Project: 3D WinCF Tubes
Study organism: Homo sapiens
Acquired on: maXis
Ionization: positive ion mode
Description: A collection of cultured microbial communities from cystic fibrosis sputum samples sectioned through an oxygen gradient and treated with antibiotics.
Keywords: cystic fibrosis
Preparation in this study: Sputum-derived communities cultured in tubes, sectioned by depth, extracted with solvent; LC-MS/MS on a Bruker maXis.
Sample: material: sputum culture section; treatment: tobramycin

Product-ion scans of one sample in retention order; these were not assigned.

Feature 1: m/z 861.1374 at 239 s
S (above 20% of base peak)	170.099, 637.503, 846.854, 850.549, 857.142, 858.632, 861.144
M (5-20%)	205.096, 229.156, 351.160, 471.129, 571.665, 601.878, 604.109, 679.127, 679.277, 722.729, 787.243, 804.966, 825.124, 858.458, 859.367

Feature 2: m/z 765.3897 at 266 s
S (above 20% of base peak)	302.149
M (5-20%)	155.087, 171.096, 176.996, 217.987, 226.158, 227.162, 246.089, 285.140, 301.176, 303.150, 365.170, 370.847, 436.244, 464.244, 465.271, 484.162, 507.971, 555.291, 573.263, 622.118, 648.416

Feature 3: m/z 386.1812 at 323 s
S (above 20% of base peak)	233.190
M (5-20%)	102.090, 104.047, 123.114, 126.043, 133.102, 135.008, 143.004, 157.017, 187.121, 212.116, 215.242, 218.986, 220.922, 220.967, 234.197, 240.927, 254.926, 256.194, 263.913, 274.091, 326.861

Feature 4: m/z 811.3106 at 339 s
S (above 20% of base peak)	425.135, 426.141
M (5-20%)	184.073, 281.246, 409.167
W (below 5%)	159.091, 263.110, 287.191, 348.208, 362.078, 410.156, 417.910, 424.105, 427.136, 440.083, 500.192, 530.221, 563.105, 608.936, 644.888, 678.967, 753.566

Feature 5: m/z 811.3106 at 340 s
S (above 20% of base peak)	425.137, 426.139, 427.135
M (5-20%)	135.003, 150.049, 184.075, 185.111, 228.930, 234.096, 275.086, 316.073, 378.252, 404.107, 423.233, 435.068, 453.195, 454.422, 494.036, 539.992, 567.211, 567.916, 585.798

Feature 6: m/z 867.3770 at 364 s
S (above 20% of base peak)	437.190, 453.168
M (5-20%)	126.065, 146.915, 173.125, 184.074, 202.986, 247.125, 278.221, 341.993, 406.753, 435.902, 438.194, 453.251, 453.389, 454.172, 455.165, 456.169, 474.882, 712.033, 720.006, 807.534

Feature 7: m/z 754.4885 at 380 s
S (above 20% of base peak)	184.075, 337.101, 339.102, 437.193, 438.194
M (5-20%)	177.108, 233.227, 306.948, 337.235, 338.105, 339.249, 353.274, 355.033, 392.295, 448.021, 457.126, 533.944, 547.037, 633.079, 638.081, 677.243, 695.533

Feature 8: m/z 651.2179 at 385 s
S (above 20% of base peak)	337.103, 338.107
M (5-20%)	214.229, 249.154, 259.204, 310.738, 317.003, 337.231, 339.109, 341.997, 367.128, 375.216, 390.867, 410.039, 417.065, 422.996, 437.191, 453.139, 488.836, 635.322, 635.828, 648.355

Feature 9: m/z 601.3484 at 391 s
S (above 20% of base peak)	323.161
M (5-20%)	322.271, 324.164
W (below 5%)	325.163, 364.190

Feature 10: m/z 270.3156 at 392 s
S (above 20% of base peak)	158.192, 270.318
M (5-20%)	141.071, 156.172, 157.171, 159.113, 159.194, 172.075, 251.123, 256.080

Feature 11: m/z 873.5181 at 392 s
S (above 20% of base peak)	595.328, 596.333
M (5-20%)	143.118, 213.081, 317.139, 318.154, 321.194, 323.161, 328.931, 335.151, 353.166, 464.838, 505.126, 539.267, 592.295, 595.206, 597.329, 598.309, 598.348, 598.698, 613.348, 679.288

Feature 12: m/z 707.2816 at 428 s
S (above 20% of base peak)	365.138, 366.141
M (5-20%)	184.072, 367.145
W (below 5%)	136.119, 163.077, 222.898, 240.968, 287.781, 295.159, 321.660, 330.122, 334.299, 364.784, 365.075, 366.214, 368.287, 505.215, 582.817, 603.450, 625.013, 645.295

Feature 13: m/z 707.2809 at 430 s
S (above 20% of base peak)	365.137, 366.141
M (5-20%)	120.085, 184.074, 193.969, 221.798, 363.219, 365.216, 419.174, 465.253
W (below 5%)	186.079, 222.121, 257.938, 271.927, 286.986, 310.205, 351.152, 365.274, 367.142, 461.010, 523.222, 669.052

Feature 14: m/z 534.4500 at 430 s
S (above 20% of base peak)	242.283, 243.285
M (5-20%)	132.983, 155.070, 163.077, 177.126, 184.077, 187.148, 233.157, 235.149, 244.287, 293.175, 300.879, 302.157, 346.981, 366.945, 397.168, 419.255, 437.090, 441.043, 476.303, 479.354

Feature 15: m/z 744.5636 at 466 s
S (above 20% of base peak)	184.074, 603.535, 605.546
M (5-20%)	86.098, 109.108, 125.000, 153.125, 161.131, 177.102, 185.077, 195.005, 239.089, 288.075, 308.296, 343.219, 421.241, 459.237, 489.245, 514.299, 575.505, 604.552, 606.545

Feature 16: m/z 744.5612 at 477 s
S (above 20% of base peak)	184.074, 603.532, 604.537, 606.559
M (5-20%)	81.071, 103.022, 109.099, 123.114, 125.000, 125.099, 135.114, 204.095, 207.131, 221.147, 339.293, 356.300, 369.096, 391.181, 463.211, 605.549, 616.657, 705.144

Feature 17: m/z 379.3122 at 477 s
S (above 20% of base peak)	379.311
M (5-20%)	82.947, 85.947, 110.061, 110.092, 125.003, 160.083, 165.072, 168.085, 182.085, 189.171, 195.096, 209.116, 214.104, 227.126, 266.176, 278.208, 284.188, 305.327, 311.194, 337.249, 377.356

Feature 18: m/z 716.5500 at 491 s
S (above 20% of base peak)	89.059, 133.087, 177.114, 184.074, 577.519, 578.522
M (5-20%)	151.149, 165.163, 196.960, 240.234, 247.094, 256.137, 310.202, 347.189, 349.237, 374.304, 393.260, 503.301, 505.372, 575.517, 576.522, 576.567

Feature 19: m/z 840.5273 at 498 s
S (above 20% of base peak)	184.074, 577.524
M (5-20%)	104.106, 141.924, 186.081, 216.092, 285.026, 285.181, 290.994, 369.043, 457.258, 458.181, 576.137, 578.522, 599.555, 613.482, 669.413, 723.490, 778.607, 780.549, 782.565, 783.568

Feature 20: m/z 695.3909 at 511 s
S (above 20% of base peak)	695.391
M (5-20%)	135.119, 161.133, 184.074, 188.090, 236.165, 267.126, 282.284, 289.148, 360.153, 377.012, 382.031, 419.235, 423.295, 450.258, 463.289, 491.269, 538.363, 551.509, 553.549, 607.828, 619.451

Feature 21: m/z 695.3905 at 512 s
S (above 20% of base peak)	551.514, 695.390
M (5-20%)	105.072, 146.041, 184.072, 221.138, 229.083, 235.055, 240.893, 262.117, 270.130, 277.220, 304.126, 321.150, 325.214, 326.318, 342.206, 359.244, 391.200, 395.150, 667.361, 693.368

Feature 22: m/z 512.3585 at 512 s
S (above 20% of base peak)	127.039, 182.082, 200.128, 201.136, 238.144, 239.149, 266.141, 284.149, 294.203, 326.159, 354.220, 438.285, 509.546, 510.546
M (5-20%)	99.043, 144.068, 146.123, 195.061, 285.156, 382.223, 396.283, 421.742

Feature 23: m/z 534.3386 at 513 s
S (above 20% of base peak)	422.215, 534.339
M (5-20%)	119.087, 120.089, 124.998, 130.053, 140.085, 142.090, 174.031, 184.078, 184.946, 197.191, 206.153, 213.074, 225.102, 236.168, 239.116, 253.101, 261.149, 277.164, 279.164, 391.184

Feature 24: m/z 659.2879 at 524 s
S (above 20% of base peak)	659.289
M (5-20%)	184.073, 267.117, 323.187, 324.182, 504.322, 582.245, 583.254, 584.251, 639.319
W (below 5%)	90.975, 199.114, 222.886, 240.826, 246.139, 249.045, 270.157, 348.984, 394.093, 577.572, 638.304, 640.325

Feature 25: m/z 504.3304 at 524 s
S (above 20% of base peak)	133.064, 151.076, 161.058, 163.112, 179.070, 190.126, 208.136, 216.106, 218.119, 236.129, 254.142, 274.144, 284.297, 332.182, 390.196, 392.206, 444.308, 445.312, 446.313, 502.320, 504.328
M (5-20%)	255.142

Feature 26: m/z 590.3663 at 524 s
S (above 20% of base peak)	590.365
M (5-20%)	104.107, 133.100, 140.074, 184.073, 188.139, 191.106, 218.122, 223.097, 224.107, 262.144, 278.137, 280.156, 281.143, 282.154, 336.210, 346.166, 358.198, 409.371, 478.235, 530.349, 588.347

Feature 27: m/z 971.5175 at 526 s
S (above 20% of base peak)	335.219, 336.223, 659.288, 782.577
M (5-20%)	140.062, 184.071, 246.111, 251.202, 276.136, 339.226, 341.301, 379.185, 395.151, 434.265, 544.306, 578.540, 585.407, 660.278, 724.500, 810.596, 872.611, 912.547

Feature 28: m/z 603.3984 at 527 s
S (above 20% of base peak)	124.085, 279.207, 387.265, 390.195, 409.276, 521.393, 543.376, 603.396
M (5-20%)	81.070, 123.117, 133.098, 165.163, 169.053, 252.122, 252.211, 261.115, 278.132, 292.155, 361.212, 410.266, 419.301, 517.324

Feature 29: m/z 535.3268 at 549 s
S (above 20% of base peak)	121.068, 139.074, 168.076, 175.040, 184.072, 193.052, 198.943, 213.076, 229.075, 236.127, 247.092, 282.274, 284.291, 294.143, 425.213, 475.300, 535.326
M (5-20%)	137.060, 195.068, 254.074, 273.113, 479.267

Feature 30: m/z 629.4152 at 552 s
S (above 20% of base peak)	308.150, 421.262, 517.287, 563.427, 629.413
M (5-20%)	89.106, 105.068, 118.083, 163.075, 216.136, 252.136, 272.134, 282.138, 306.127, 309.129, 326.161, 344.163, 364.257, 435.285, 544.363, 547.386, 569.398

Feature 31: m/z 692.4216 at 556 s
S (above 20% of base peak)	184.075, 692.421
M (5-20%)	129.140, 182.140, 185.071, 227.207, 274.171, 280.127, 283.190, 303.170, 346.242, 349.248, 446.199, 447.191, 577.511, 591.522, 619.088, 630.420, 633.535, 689.533, 690.447, 690.609

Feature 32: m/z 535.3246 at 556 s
S (above 20% of base peak)	103.058, 121.063, 137.065, 149.062, 151.071, 165.058, 177.057, 193.068, 208.125, 211.059, 213.076, 284.291, 285.308, 285.332, 294.136, 300.352, 354.371, 362.178, 423.198, 424.191, 475.304, 535.324

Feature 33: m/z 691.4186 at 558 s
S (above 20% of base peak)	184.074, 691.419
M (5-20%)	96.079, 107.052, 186.051, 219.170, 239.243, 277.158, 280.158, 295.221, 296.233, 298.197, 351.213, 366.135, 445.262, 446.195, 480.348, 550.517, 564.366, 617.651, 689.409, 689.475

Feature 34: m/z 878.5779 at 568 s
S (above 20% of base peak)	184.072, 305.981, 415.179, 416.177, 417.189, 463.297, 471.236, 472.248, 527.300, 528.300, 578.507, 581.238, 583.245, 583.362, 603.533, 619.291, 637.300, 638.302, 675.346, 693.373, 731.426, 749.417

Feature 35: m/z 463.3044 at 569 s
S (above 20% of base peak)	351.179, 463.303
M (5-20%)	141.055, 352.177
W (below 5%)	109.102, 113.068, 117.096, 131.990, 155.008, 155.063, 165.109, 204.175, 277.045, 309.279, 313.175, 324.218, 353.198, 386.357, 386.388, 405.307, 419.948, 460.322

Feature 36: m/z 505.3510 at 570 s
S (above 20% of base peak)	256.264, 284.293, 393.227, 505.349
M (5-20%)	159.119, 186.184, 197.111, 220.008, 238.260, 242.123, 242.292, 263.105, 279.086, 281.102, 282.254, 391.213, 393.296, 394.222, 443.353, 452.476, 502.984, 503.385

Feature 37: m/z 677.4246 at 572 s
S (above 20% of base peak)	551.324, 617.398, 675.456, 677.424
M (5-20%)	104.011, 184.077, 217.087, 220.138, 279.093, 297.294, 299.100, 303.184, 495.259, 505.273, 507.277, 547.295, 548.396, 565.317, 617.779, 663.448, 674.453, 675.416

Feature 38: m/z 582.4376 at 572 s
S (above 20% of base peak)	238.107
M (5-20%)	108.085, 123.081, 153.054, 163.123, 181.049, 188.090, 192.102, 207.067, 207.206, 209.093, 239.088, 246.149, 256.118, 257.130, 260.094, 267.081, 267.117, 320.147, 536.580, 539.319, 580.402

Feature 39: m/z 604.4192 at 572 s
S (above 20% of base peak)	504.229, 504.339, 604.418
M (5-20%)	150.049, 168.109, 192.097, 214.118, 232.136, 237.132, 260.126, 272.131, 305.935, 318.186, 391.201, 395.336, 431.235, 453.373, 463.307, 475.370, 503.330, 563.431, 602.512

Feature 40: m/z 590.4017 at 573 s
S (above 20% of base peak)	478.277, 479.272, 590.404
M (5-20%)	90.976, 153.052, 177.112, 183.848, 207.062, 209.072, 210.085, 221.106, 221.141, 237.055, 249.112, 253.072, 254.072, 271.128, 279.167, 366.151, 476.261, 539.812, 587.562

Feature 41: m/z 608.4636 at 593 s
S (above 20% of base peak)	217.126, 235.133, 258.145, 259.151, 276.161, 277.165, 322.168, 336.181, 434.294, 495.317, 606.437
M (5-20%)	145.108, 149.096, 162.099, 178.125, 189.127, 202.118, 234.149, 294.174, 323.169, 494.317, 508.541

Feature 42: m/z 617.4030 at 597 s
S (above 20% of base peak)	505.279, 617.403
M (5-20%)	393.149, 431.204, 506.276, 615.487, 615.589
W (below 5%)	97.003, 153.106, 156.119, 203.188, 283.257, 335.215, 337.089, 342.361, 362.886, 395.206, 415.151, 439.270, 509.300, 557.393, 561.348

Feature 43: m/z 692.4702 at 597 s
S (above 20% of base peak)	610.457, 632.447, 633.456, 692.470
M (5-20%)	184.074, 230.249, 285.152, 340.216, 357.202, 360.328, 498.343, 520.320, 561.535, 576.504, 580.343, 581.361, 611.474, 634.458, 689.442, 689.515, 690.516, 690.786

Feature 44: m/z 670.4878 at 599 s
S (above 20% of base peak)	217.081, 235.099, 279.086, 284.150, 297.099, 302.160, 353.157, 498.339, 610.465
M (5-20%)	164.073, 193.049, 211.060, 228.084, 238.145, 243.068, 251.089, 261.080, 285.140, 340.210, 456.301, 471.347, 611.468

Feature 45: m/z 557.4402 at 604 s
S (above 20% of base peak)	557.438
M (5-20%)	85.059, 101.070, 107.048, 123.132, 158.966, 161.083, 163.113, 185.106, 231.108, 236.132, 237.135, 269.932, 327.199, 355.056, 361.230, 431.366, 492.549, 509.546, 518.225, 554.492, 555.367

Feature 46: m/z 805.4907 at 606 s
S (above 20% of base peak)	184.073, 415.176, 416.179, 471.239, 472.245, 527.302, 528.307, 563.225, 564.233, 619.291, 675.353, 731.418
M (5-20%)	149.059, 249.117, 267.121, 417.180, 581.242, 582.244, 583.368, 584.367, 637.302, 638.302

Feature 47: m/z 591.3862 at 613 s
S (above 20% of base peak)	211.062, 419.238, 479.262, 591.386
M (5-20%)	121.066, 151.076, 165.055, 167.072, 177.086, 185.077, 193.050, 195.063, 212.063, 213.075, 214.076, 269.138, 335.220, 391.274, 480.262, 481.270, 531.364, 533.377

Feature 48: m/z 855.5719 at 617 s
S (above 20% of base peak)	303.167, 378.186, 415.221, 416.230, 433.238, 471.296, 516.325, 800.557, 855.567
M (5-20%)	168.994, 191.129, 215.068, 262.923, 270.176, 317.193, 352.178, 371.077, 390.180, 418.185, 420.208, 689.517, 691.449

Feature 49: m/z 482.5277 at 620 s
S (above 20% of base peak)	482.528
M (5-20%)	94.065, 97.068, 99.123, 105.076, 200.251, 228.236, 231.255, 241.113, 241.279, 254.283, 259.284, 268.291, 270.274, 282.314, 283.317, 296.308, 336.352, 337.370, 379.030, 394.447, 480.538

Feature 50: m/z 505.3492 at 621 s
S (above 20% of base peak)	97.099, 112.072, 184.893, 233.871, 256.263, 267.165, 281.101, 284.292, 340.898, 381.184, 393.226, 399.230, 502.393, 503.384, 505.346
M (5-20%)	104.013, 109.106, 131.005, 169.053, 264.091, 442.379, 485.405

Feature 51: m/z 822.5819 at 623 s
S (above 20% of base peak)	133.091, 184.077, 199.245, 242.282, 261.169, 266.259, 388.167, 395.228, 656.416, 818.575, 819.524, 820.527, 820.674, 822.573
M (5-20%)	101.072, 109.062, 144.116, 420.240, 430.160, 469.348, 727.481, 756.557

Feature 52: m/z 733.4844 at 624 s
S (above 20% of base peak)	184.073, 733.485
M (5-20%)	100.906, 124.998, 217.086, 279.089, 298.095, 449.222, 561.338, 673.459, 730.517, 731.524
W (below 5%)	55.064, 125.067, 187.077, 241.069, 247.247, 281.096, 337.095, 496.344, 562.336, 713.576

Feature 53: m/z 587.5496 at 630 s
S (above 20% of base peak)	587.552
M (5-20%)	124.089, 139.100, 181.053, 184.075, 188.101, 204.141, 237.166, 295.133, 321.668, 363.220, 399.244, 409.252, 419.241, 428.148, 461.293, 519.369, 520.366, 521.373, 527.151, 546.361, 585.480

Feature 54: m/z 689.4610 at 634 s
S (above 20% of base peak)	309.134, 687.484, 689.462
M (5-20%)	87.045, 99.092, 101.070, 114.140, 206.089, 221.071, 235.171, 249.143, 251.092, 268.129, 280.264, 321.154, 405.256, 428.033, 549.504, 577.347, 591.517, 626.436, 686.463

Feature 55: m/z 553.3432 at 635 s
S (above 20% of base peak)	497.281, 498.282, 550.634, 551.633
M (5-20%)	74.046, 121.105, 123.119, 177.114, 254.287, 256.278, 282.312, 297.251, 338.380, 341.323, 350.804, 390.209, 441.217, 493.533, 499.286, 540.318, 551.143, 551.580

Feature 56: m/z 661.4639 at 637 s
S (above 20% of base peak)	659.439, 661.466
M (5-20%)	78.971, 101.070, 144.076, 155.107, 164.923, 201.091, 273.204, 273.240, 306.137, 334.205, 396.248, 475.385, 489.358, 491.365, 505.667, 537.543, 547.319, 659.208, 659.476, 659.628

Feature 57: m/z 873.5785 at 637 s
S (above 20% of base peak)	792.586, 813.561, 873.585
M (5-20%)	173.154, 178.128, 193.135, 217.090, 281.831, 310.153, 322.142, 349.178, 355.180, 517.361, 674.495, 705.768, 738.533, 779.366, 791.583, 805.557, 808.582, 869.677, 871.726

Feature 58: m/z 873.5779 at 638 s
S (above 20% of base peak)	738.545, 873.582
M (5-20%)	146.984, 181.085, 184.098, 195.128, 276.886, 356.233, 368.145, 372.180, 421.187, 535.397, 690.634, 734.459, 738.602, 738.716, 808.591, 810.602, 813.574, 814.560, 870.600, 871.730

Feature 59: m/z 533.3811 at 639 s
S (above 20% of base peak)	282.279, 299.311, 533.379
M (5-20%)	101.072, 145.106, 153.179, 185.885, 187.083, 191.176, 230.074, 265.249, 266.180, 274.204, 281.295, 284.332, 295.094, 335.154, 352.349, 400.360, 426.803, 483.502, 530.516

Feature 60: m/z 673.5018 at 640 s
S (above 20% of base peak)	671.485, 673.499
M (5-20%)	90.979, 120.969, 176.062, 221.139, 232.090, 249.164, 283.264, 289.179, 318.147, 333.201, 335.216, 337.279, 339.206, 391.260, 393.213, 434.240, 587.603, 658.580, 670.429, 671.420
